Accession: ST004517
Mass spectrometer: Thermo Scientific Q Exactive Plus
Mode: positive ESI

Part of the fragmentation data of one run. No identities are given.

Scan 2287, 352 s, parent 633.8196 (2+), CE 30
mz_values <- c(187.108, 110.071, 1080.530, 187.072, 300.155, 159.076, 1081.542, 1062.525, 615.809, 967.487, 288.155, 188.111, 633.822, 371.192, 896.448, 183.149)
intensity_values <- c(100, 22, 21, 15, 12, 12, 8, 7, 7, 6, 5, 5, 5, 5, 5, 4)

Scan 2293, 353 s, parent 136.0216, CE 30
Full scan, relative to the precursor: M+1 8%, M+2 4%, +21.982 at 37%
mz_values <- c(68.526, 136.022, 97.426, 83.417, 131.865, 83.916)
intensity_values <- c(100, 85, 47, 25, 22, 21)

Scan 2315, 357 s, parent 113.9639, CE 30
mz_values <- c(69.464, 97.427, 75.336, 55.503, 80.208, 100.061, 58.870, 79.152)
intensity_values <- c(100, 87, 48, 47, 47, 44, 41, 39)

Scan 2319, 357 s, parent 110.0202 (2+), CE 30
mz_values <- c(99.061, 55.154, 72.156, 67.019, 69.572, 51.746)
intensity_values <- c(100, 84, 79, 76, 72, 70)

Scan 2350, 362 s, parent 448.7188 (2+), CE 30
mz_values <- c(87.044, 72.081, 568.294, 89.060, 70.066, 230.077, 395.227, 136.076, 667.359, 88.039, 113.060, 87.056, 133.086, 131.070, 68.459, 103.039, 68.456, 329.145, 569.297, 202.083, 150.058, 303.145, 97.427, 97.422, 211.156, 772.504, 754.113, 175.097)
intensity_values <- c(100, 57, 36, 34, 28, 27, 23, 21, 19, 19, 18, 18, 18, 18, 15, 15, 14, 13, 12, 11, 10, 10, 10, 9, 8, 8, 8, 8)

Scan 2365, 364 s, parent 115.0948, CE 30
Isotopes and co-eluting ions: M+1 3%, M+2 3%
mz_values <- c(92.356, 57.578, 56.635)
intensity_values <- c(100, 88, 87)

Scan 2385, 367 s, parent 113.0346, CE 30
mz_values <- c(81.486, 87.664, 108.031, 103.983, 70.594, 108.434, 68.413, 60.403)
intensity_values <- c(100, 99, 92, 90, 86, 84, 83, 77)

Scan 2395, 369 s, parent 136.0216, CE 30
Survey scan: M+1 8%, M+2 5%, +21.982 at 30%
mz_values <- c(67.980, 97.425, 136.022)
intensity_values <- c(100, 56, 51)

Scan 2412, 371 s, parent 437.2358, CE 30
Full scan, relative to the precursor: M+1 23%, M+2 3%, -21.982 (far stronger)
mz_values <- c(437.236, 70.066, 383.268, 277.118, 402.335)
intensity_values <- c(100, 1, 1, 1, 1)

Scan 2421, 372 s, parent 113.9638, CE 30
mz_values <- c(69.442, 69.438, 97.423, 102.454, 72.835, 52.214, 88.449, 86.551)
intensity_values <- c(100, 89, 86, 69, 56, 55, 55, 52)

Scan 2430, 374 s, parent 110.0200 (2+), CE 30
mz_values <- c(68.490, 97.425, 75.468, 151.571, 53.936, 55.201, 57.804)
intensity_values <- c(100, 70, 29, 28, 27, 27, 26)

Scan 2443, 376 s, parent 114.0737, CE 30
mz_values <- c(71.636)
intensity_values <- c(100)

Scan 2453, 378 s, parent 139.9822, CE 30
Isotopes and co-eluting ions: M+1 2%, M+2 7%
mz_values <- c(68.237, 97.426, 116.966, 68.241, 139.983, 52.448, 67.800, 55.992)
intensity_values <- c(100, 83, 80, 62, 49, 28, 26, 24)

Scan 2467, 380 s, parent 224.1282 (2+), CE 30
mz_values <- c(224.128, 165.055, 93.070, 121.065, 200.972, 155.975, 58.066, 79.054, 177.956, 60.081, 125.083, 156.983, 138.589, 260.152, 192.618, 119.049, 70.596, 193.120, 91.054, 226.044, 293.990, 192.647, 384.230, 137.965, 110.059, 201.553, 335.943, 160.895)
intensity_values <- c(100, 41, 22, 16, 14, 11, 10, 9, 8, 6, 5, 5, 4, 3, 3, 3, 3, 2, 2, 2, 2, 2, 2, 2, 2, 2, 2, 2)

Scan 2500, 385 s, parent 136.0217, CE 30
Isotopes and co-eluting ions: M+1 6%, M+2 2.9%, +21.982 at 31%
mz_values <- c(68.294, 97.423, 136.022, 97.429, 120.584, 55.900, 71.507, 111.923)
intensity_values <- c(100, 39, 35, 19, 16, 16, 16, 16)

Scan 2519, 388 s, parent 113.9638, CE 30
mz_values <- c(68.411, 97.423, 68.415, 97.428, 74.520, 51.431, 76.431)
intensity_values <- c(100, 71, 68, 41, 33, 30, 29)

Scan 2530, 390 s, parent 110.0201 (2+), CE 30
mz_values <- c(67.994, 97.426, 67.997, 159.953, 66.993, 57.591)
intensity_values <- c(100, 73, 50, 22, 21, 20)

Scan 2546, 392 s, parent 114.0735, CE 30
mz_values <- c(95.995, 78.554, 75.950, 59.193)
intensity_values <- c(100, 98, 98, 92)

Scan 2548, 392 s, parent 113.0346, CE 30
mz_values <- c(76.043, 52.531, 64.157)
intensity_values <- c(100, 89, 88)

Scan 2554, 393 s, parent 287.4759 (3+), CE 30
mz_values <- c(86.097, 203.081, 157.076, 269.096, 501.262, 114.091, 204.084, 316.165, 329.107, 204.997, 116.071, 312.080)
intensity_values <- c(100, 83, 25, 12, 8, 7, 7, 7, 6, 6, 4, 4)

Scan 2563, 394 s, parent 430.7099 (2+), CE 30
mz_values <- c(86.097, 203.081, 73.029, 103.039, 89.060, 430.710, 87.044, 157.076, 413.200, 70.611, 478.946, 316.165, 650.849, 329.107, 743.606, 401.215, 97.426, 300.154, 64.628, 163.001, 60.695, 133.086, 116.071, 366.118, 87.100, 286.379, 146.414, 190.197)
intensity_values <- c(100, 56, 34, 25, 21, 20, 20, 14, 11, 11, 11, 11, 10, 10, 10, 9, 9, 8, 8, 8, 8, 8, 8, 7, 7, 7, 7, 7)

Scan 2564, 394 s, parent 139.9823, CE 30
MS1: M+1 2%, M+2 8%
mz_values <- c(116.966, 139.982, 130.954, 82.330, 84.632)
intensity_values <- c(100, 57, 34, 34, 31)

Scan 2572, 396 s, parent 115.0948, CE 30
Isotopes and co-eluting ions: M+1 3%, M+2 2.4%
mz_values <- c(69.975, 99.689, 98.849, 88.245)
intensity_values <- c(100, 64, 60, 55)

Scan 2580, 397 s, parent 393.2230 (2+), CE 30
mz_values <- c(116.071, 70.066, 84.045, 86.097, 101.071, 227.103, 84.081, 226.155, 669.366, 300.135, 541.313, 117.074, 175.087, 149.024, 226.118, 670.373, 209.129, 428.229, 272.140)
intensity_values <- c(100, 44, 41, 22, 17, 14, 13, 12, 9, 9, 8, 6, 6, 6, 6, 5, 5, 4, 4)

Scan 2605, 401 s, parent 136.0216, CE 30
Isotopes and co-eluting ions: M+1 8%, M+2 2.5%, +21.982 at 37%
mz_values <- c(67.796, 97.425, 67.792, 136.022, 56.240, 116.623, 75.612, 89.817, 74.078, 55.565, 63.295)
intensity_values <- c(100, 88, 68, 63, 19, 18, 16, 16, 15, 15, 15)

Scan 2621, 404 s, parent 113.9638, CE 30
mz_values <- c(76.173, 78.562, 67.171, 56.667)
intensity_values <- c(100, 96, 78, 71)

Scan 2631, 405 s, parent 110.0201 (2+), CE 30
mz_values <- c(68.415, 97.422, 97.427, 59.079, 124.829, 63.249, 79.375, 184.937, 55.794)
intensity_values <- c(100, 48, 47, 34, 30, 29, 27, 24, 23)

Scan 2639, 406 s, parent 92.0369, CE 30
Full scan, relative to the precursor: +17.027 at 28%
mz_values <- c(67.831, 67.835, 89.002, 52.019)
intensity_values <- c(100, 55, 32, 29)

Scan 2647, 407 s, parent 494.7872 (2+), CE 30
mz_values <- c(173.129, 86.097, 201.123, 129.102, 788.450, 485.781, 84.081, 203.138, 486.283, 90.055, 786.431, 87.056, 494.788, 789.454, 174.132, 226.119, 74.061, 84.044, 458.264, 450.262, 101.071, 441.254, 242.150, 699.402, 197.129, 345.178, 302.173)
intensity_values <- c(100, 83, 30, 29, 22, 22, 20, 12, 10, 9, 9, 9, 8, 7, 7, 6, 5, 5, 5, 5, 5, 4, 4, 4, 4, 4, 4)

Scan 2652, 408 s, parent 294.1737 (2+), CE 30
mz_values <- c(72.081, 86.097, 101.071, 84.045, 118.086, 183.113, 339.165, 67.783, 67.788, 211.108, 201.123, 357.177, 97.427, 56.050)
intensity_values <- c(100, 54, 53, 29, 27, 20, 17, 14, 14, 13, 11, 10, 9, 5)

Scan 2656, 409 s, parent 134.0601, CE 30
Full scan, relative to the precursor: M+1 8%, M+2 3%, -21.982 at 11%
mz_values <- c(70.829, 57.451, 97.776)
intensity_values <- c(100, 51, 49)

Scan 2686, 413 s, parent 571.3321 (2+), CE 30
mz_values <- c(87.044, 86.097, 201.124, 175.108, 129.102, 229.119, 89.060, 113.060, 342.204, 967.549, 800.458, 118.086, 457.277, 868.482, 84.081, 133.086, 571.334, 772.112, 769.423, 484.280, 274.176, 86.061, 1037.084, 420.750, 457.779, 801.454, 226.118, 213.125)
intensity_values <- c(100, 100, 79, 68, 45, 43, 41, 36, 30, 27, 26, 21, 21, 19, 19, 17, 16, 13, 12, 12, 12, 11, 10, 10, 10, 10, 9, 9)

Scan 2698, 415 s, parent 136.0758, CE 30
mz_values <- c(66.820, 58.151, 56.872, 95.191, 55.848)
intensity_values <- c(100, 99, 97, 92, 88)

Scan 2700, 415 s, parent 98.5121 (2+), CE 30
mz_values <- c(81.070, 79.055, 55.055, 113.964, 87.004, 70.066, 57.935, 131.975, 72.938, 71.050, 53.039, 97.010, 106.753, 96.009, 98.512, 70.386, 140.761, 74.518, 54.688, 55.659)
intensity_values <- c(100, 43, 17, 14, 13, 13, 9, 9, 8, 8, 8, 8, 6, 5, 5, 5, 5, 4, 4, 4)

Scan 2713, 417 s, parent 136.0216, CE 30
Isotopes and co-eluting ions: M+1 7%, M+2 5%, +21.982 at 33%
mz_values <- c(136.022, 97.425, 70.332, 54.037, 70.630, 89.699, 91.225, 86.421, 82.939)
intensity_values <- c(100, 69, 68, 55, 54, 54, 53, 52, 46)

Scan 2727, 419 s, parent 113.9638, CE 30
mz_values <- c(67.753, 67.757, 97.427, 97.420, 81.449, 80.812, 69.585, 51.684)
intensity_values <- c(100, 55, 50, 24, 14, 14, 14, 12)

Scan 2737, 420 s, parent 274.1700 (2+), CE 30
mz_values <- c(89.060, 133.086, 73.029, 80.055, 124.081, 177.112, 87.044, 102.067, 58.042, 133.095, 90.064)
intensity_values <- c(100, 48, 39, 19, 14, 11, 10, 9, 8, 6, 6)

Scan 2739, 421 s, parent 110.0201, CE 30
mz_values <- c(67.810, 67.806, 97.428, 97.421, 95.565, 81.254, 65.417)
intensity_values <- c(100, 55, 32, 31, 17, 16, 15)

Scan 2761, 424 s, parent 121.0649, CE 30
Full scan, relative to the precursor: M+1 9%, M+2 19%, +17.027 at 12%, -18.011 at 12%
mz_values <- c(50.377, 62.429, 53.729, 52.020, 59.436, 58.345)
intensity_values <- c(100, 91, 88, 87, 85, 81)

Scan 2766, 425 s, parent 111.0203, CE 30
mz_values <- c(97.422, 97.428, 104.033, 68.988, 50.089, 92.839)
intensity_values <- c(100, 59, 38, 38, 33, 32)

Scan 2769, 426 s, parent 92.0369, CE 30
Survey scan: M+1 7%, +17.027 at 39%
mz_values <- c(89.002, 52.019, 82.062, 52.919)
intensity_values <- c(100, 63, 43, 37)

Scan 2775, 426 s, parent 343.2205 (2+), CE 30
mz_values <- c(87.044, 89.060, 133.086, 68.019, 97.425, 86.097, 177.112, 73.029, 68.015, 213.159, 80.055, 199.181, 85.029, 219.123, 617.513, 325.703, 72.081, 228.645, 148.047, 464.309, 350.874, 215.750, 285.754, 221.536, 66.060, 69.795, 57.503, 115.146)
intensity_values <- c(100, 64, 35, 24, 19, 19, 16, 14, 12, 7, 7, 7, 7, 7, 7, 7, 7, 6, 6, 6, 6, 5, 5, 5, 5, 5, 5, 5)

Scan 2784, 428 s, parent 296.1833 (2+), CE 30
mz_values <- c(89.060, 133.086, 73.029, 177.112, 80.055, 102.068, 67.780, 67.785, 87.044, 97.423, 124.081, 58.042, 59.050, 124.075, 299.063, 107.070)
intensity_values <- c(100, 46, 27, 14, 14, 12, 11, 10, 10, 8, 7, 6, 6, 5, 4, 4)

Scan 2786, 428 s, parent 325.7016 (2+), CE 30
mz_values <- c(87.044, 126.091, 89.060, 73.029, 133.086, 83.086, 98.984, 59.050, 182.082, 127.095, 101.060, 177.112, 55.055, 131.071, 200.092, 164.071, 155.098, 102.068, 174.992, 80.055, 113.060, 183.065)
intensity_values <- c(100, 79, 70, 50, 37, 23, 17, 16, 11, 9, 9, 8, 8, 7, 7, 7, 6, 6, 5, 5, 5, 4)

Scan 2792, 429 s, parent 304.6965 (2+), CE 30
mz_values <- c(89.060, 133.086, 73.029, 177.112, 180.102, 67.957, 164.070, 80.055, 102.067, 181.105, 87.044, 97.425, 199.126, 124.081, 155.099, 136.076, 58.042, 146.094)
intensity_values <- c(100, 45, 21, 18, 16, 15, 13, 13, 11, 9, 8, 8, 7, 6, 5, 5, 5, 5)

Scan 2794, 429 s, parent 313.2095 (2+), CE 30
mz_values <- c(120.081, 89.060, 133.086, 177.112, 296.182, 102.068, 80.055, 73.029, 166.086, 68.060, 221.139, 87.044, 199.125, 155.099, 459.283, 124.081)
intensity_values <- c(100, 72, 36, 22, 10, 10, 9, 9, 9, 9, 7, 6, 5, 5, 4, 4)

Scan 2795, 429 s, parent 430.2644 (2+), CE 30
mz_values <- c(89.060, 413.240, 133.086, 87.044, 117.055, 103.039, 413.739, 111.044, 73.029, 151.097, 131.071, 177.113, 155.070, 113.059, 137.059, 95.049, 195.122, 99.044, 772.116, 369.212, 103.075, 413.192, 86.097, 239.148, 272.152, 147.065, 81.033, 90.063)
intensity_values <- c(100, 71, 53, 52, 42, 36, 25, 15, 11, 10, 9, 8, 8, 6, 6, 6, 6, 6, 6, 6, 5, 5, 5, 5, 5, 5, 4, 4)

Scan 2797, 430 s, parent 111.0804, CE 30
mz_values <- c(69.277, 97.427, 87.756, 83.182, 52.312)
intensity_values <- c(100, 62, 57, 51, 50)

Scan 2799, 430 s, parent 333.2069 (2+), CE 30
mz_values <- c(89.060, 97.426, 87.044, 133.086, 177.112, 103.039, 98.984, 72.081, 176.989, 542.050, 86.097, 316.182, 241.136, 164.107, 59.050, 120.313, 601.058, 291.686, 77.032, 199.124, 219.125, 442.184, 442.058, 240.613, 130.830, 96.826, 185.039, 140.698)
intensity_values <- c(100, 53, 53, 46, 23, 22, 20, 17, 16, 15, 13, 12, 12, 12, 12, 12, 12, 12, 12, 11, 11, 11, 11, 11, 11, 11, 11, 11)

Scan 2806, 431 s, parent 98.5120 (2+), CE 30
mz_values <- c(81.070, 79.055, 68.004, 87.004, 57.935, 113.964, 131.974, 53.039, 55.055, 72.938, 90.948, 97.010, 88.004, 70.066, 96.009, 57.034, 88.846, 56.785, 78.286, 126.239, 89.624, 56.050, 81.034, 88.683)
intensity_values <- c(100, 50, 36, 23, 15, 13, 12, 12, 12, 11, 10, 7, 6, 6, 5, 5, 5, 4, 4, 4, 4, 4, 4, 4)

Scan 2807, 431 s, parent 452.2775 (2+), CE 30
mz_values <- c(89.060, 435.253, 133.086, 68.083, 97.425, 87.044, 435.753, 111.044, 68.079, 95.049, 151.097, 243.122, 155.070, 592.623, 195.124, 148.310, 95.453, 107.070, 483.182, 239.146, 69.035, 141.950)
intensity_values <- c(100, 54, 52, 36, 29, 28, 22, 16, 13, 11, 10, 10, 9, 9, 8, 8, 8, 8, 8, 8, 8, 7)
